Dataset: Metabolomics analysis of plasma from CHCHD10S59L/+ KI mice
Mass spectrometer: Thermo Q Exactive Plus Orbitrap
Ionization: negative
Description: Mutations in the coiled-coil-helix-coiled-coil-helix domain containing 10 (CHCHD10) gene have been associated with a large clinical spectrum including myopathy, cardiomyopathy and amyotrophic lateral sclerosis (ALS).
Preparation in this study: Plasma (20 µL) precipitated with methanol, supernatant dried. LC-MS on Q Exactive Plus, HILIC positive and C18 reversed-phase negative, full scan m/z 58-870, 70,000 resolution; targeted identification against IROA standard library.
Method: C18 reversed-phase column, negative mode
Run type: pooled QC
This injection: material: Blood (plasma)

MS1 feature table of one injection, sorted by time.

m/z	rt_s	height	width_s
331.131	598	2.3e5	4
168.139	598	1.7e5	4
253.070	598	6.2e5	4
341.209	598	5.2e5	3
155.071	598	2.7e5	4
245.140	598	1.8e5	5
357.240	598	7.5e5	4
280.117	598	2.9e5	3
117.918	598	5.5e5	22
257.140	598	4.2e5	6
153.055	598	2.7e5	3
386.239	599	3.0e5	7
375.167	599	7.7e5	4
118.926	599	3.0e5	1
167.107	599	2.0e5	4
397.148	599	1.7e5	4
358.244	599	1.7e5	3
157.011	599	2.8e5	129
340.138	600	2.4e5	7
271.119	600	2.0e5	7
258.171	600	1.7e5	3
333.183	601	5.2e5	3
301.166	601	1.6e5	6
118.926	601	3.3e5	2
225.113	602	9.1e5	4
146.960	602	5.4e5	32
360.240	602	4.7e5	4
231.124	602	4.0e5	7
355.224	602	2.1e5	4
118.926	603	3.3e5	3
419.277	603	1.6e5	4
417.261	603	3.6e5	14
418.108	604	2.5e5	4
178.050	604	6.9e5	4
350.120	604	6.5e5	3
314.071	604	2.5e5	4
344.103	604	2.3e5	3
272.104	604	2.1e5	3
134.060	604	6.1e5	4
236.127	604	2.9e5	4
197.118	604	2.0e5	4
193.035	604	9.0e5	4
199.097	604	3.7e5	4
475.183	604	2.5e5	4
335.024	605	1.8e5	6
169.086	605	2.3e5	4
275.150	605	5.0e5	5
227.090	605	7.1e5	4
200.092	606	1.6e5	9
245.103	606	5.7e5	4
117.918	607	5.9e5	8
285.135	607	6.9e5	4
345.195	607	4.9e5	3
441.170	607	5.2e5	3
259.119	608	3.9e5	8
286.166	608	1.9e5	4
153.018	608	6.8e5	2
257.140	608	5.3e5	5
229.108	608	2.6e5	4
270.171	608	3.1e5	4
623.419	609	1.8e5	3
282.171	609	2.3e5	3
251.129	609	1.7e5	3
462.229	609	1.6e5	9
118.926	610	3.8e5	2
357.204	610	1.8e5	9
153.018	610	5.5e5	7
428.227	610	2.9e5	4
185.081	611	2.3e5	6
311.151	611	2.1e5	5
90.932	611	2.5e5	29
221.058	611	2.5e5	4
466.222	611	1.7e5	3
241.108	612	7.7e5	4
321.182	612	1.6e5	3
291.122	612	5.8e5	4
325.214	613	6.5e5	3
316.213	613	2.5e5	8
100.925	613	2.1e5	39
68.994	613	1.1e6	31
359.109	613	1.7e5	3
589.434	613	1.7e5	3
245.140	613	6.8e5	4
211.097	614	2.1e5	5
310.931	614	7.5e5	34
118.926	614	3.9e5	7
239.090	614	3.6e5	3
444.218	614	6.1e5	4
259.155	614	2.7e5	4
496.232	615	2.0e5	4
414.097	615	3.2e5	4
285.135	615	6.5e5	4
329.161	615	1.9e5	9
192.928	615	2.6e5	37
288.161	615	2.5e5	3
285.066	617	6.1e5	4
199.097	617	2.0e5	3
309.219	617	1.0e6	3
183.102	617	6.8e5	3
356.103	617	5.3e5	3
153.018	617	4.5e5	7
372.214	617	4.1e5	3
313.177	617	3.3e5	9
313.120	617	3.1e5	4
475.279	617	3.1e5	2
425.216	617	2.1e5	3
239.069	617	1.7e5	3
447.199	617	1.6e5	3
371.068	617	1.6e5	3
114.933	618	6.6e5	33
139.112	618	4.7e5	4
326.070	618	4.6e5	3
284.104	618	4.1e5	3
248.127	618	4.0e5	3
430.107	618	3.8e5	3
450.248	618	3.5e5	2
295.117	618	3.3e5	4
472.230	618	2.9e5	3
424.091	618	2.7e5	3
310.098	618	2.0e5	3
281.054	618	1.8e5	3
427.058	618	1.7e5	4
117.918	618	6.5e5	9
359.071	618	5.0e5	4
353.053	618	3.7e5	4
423.212	618	3.2e5	4
61.987	618	3.0e5	17
323.021	618	1.9e5	3
366.063	618	1.6e5	2
258.171	618	2.1e5	6
421.041	618	1.9e5	3
118.926	618	3.4e5	2
203.117	618	2.2e5	4
413.266	619	2.3e5	5
299.111	619	1.8e5	4
231.124	619	1.1e6	8
321.182	619	2.3e5	3
334.011	620	3.4e5	7
241.106	620	3.4e5	3
439.243	620	2.0e5	4
253.145	621	3.0e5	4
291.122	621	6.1e5	3
257.140	622	4.6e5	4
440.277	622	2.8e5	3
117.918	622	6.5e5	3
425.267	622	2.2e5	4
471.210	622	1.6e5	3
271.155	622	3.2e5	7
166.086	622	3.1e5	3
389.182	622	2.5e5	4
325.156	622	1.8e5	3
226.122	622	6.6e5	3
603.197	622	3.5e5	3
373.056	622	3.4e5	4
671.185	622	3.2e5	3
557.201	622	2.6e5	3
627.172	622	1.8e5	3
609.214	623	7.4e5	2
531.197	623	5.5e5	3
355.083	623	4.6e5	2
157.086	623	3.1e5	4
182.118	623	2.7e5	3
283.083	623	2.5e5	4
533.195	623	2.3e5	3
553.182	623	1.9e5	2
399.203	623	1.8e5	19
447.046	623	2.3e5	2
441.043	623	1.7e5	4
433.030	623	2.9e5	4
370.224	623	2.0e5	5
357.240	624	6.9e5	3
491.058	624	6.8e5	5
351.071	624	4.9e5	5
497.075	624	4.0e5	4
309.086	624	3.7e5	3
118.926	624	3.6e5	6
325.050	624	3.0e5	3
419.059	624	2.5e5	4
324.143	624	2.5e5	5
377.074	624	1.9e5	4
371.055	624	1.8e5	3
375.051	624	1.7e5	3
532.201	624	1.7e5	3
385.224	624	3.7e5	9
401.266	624	3.2e5	4
367.224	624	2.4e5	5
185.118	624	1.1e6	4
117.918	624	7.1e5	6
242.140	624	4.6e5	43
295.117	624	3.8e5	5
496.100	624	3.7e5	3
343.213	624	1.8e5	10
519.238	624	1.7e5	3
433.292	625	4.1e5	3
253.106	625	1.8e5	5
273.135	625	7.8e5	3
207.012	625	5.9e5	12
259.055	625	1.8e5	3
363.019	625	4.7e5	7
141.091	626	2.8e5	4
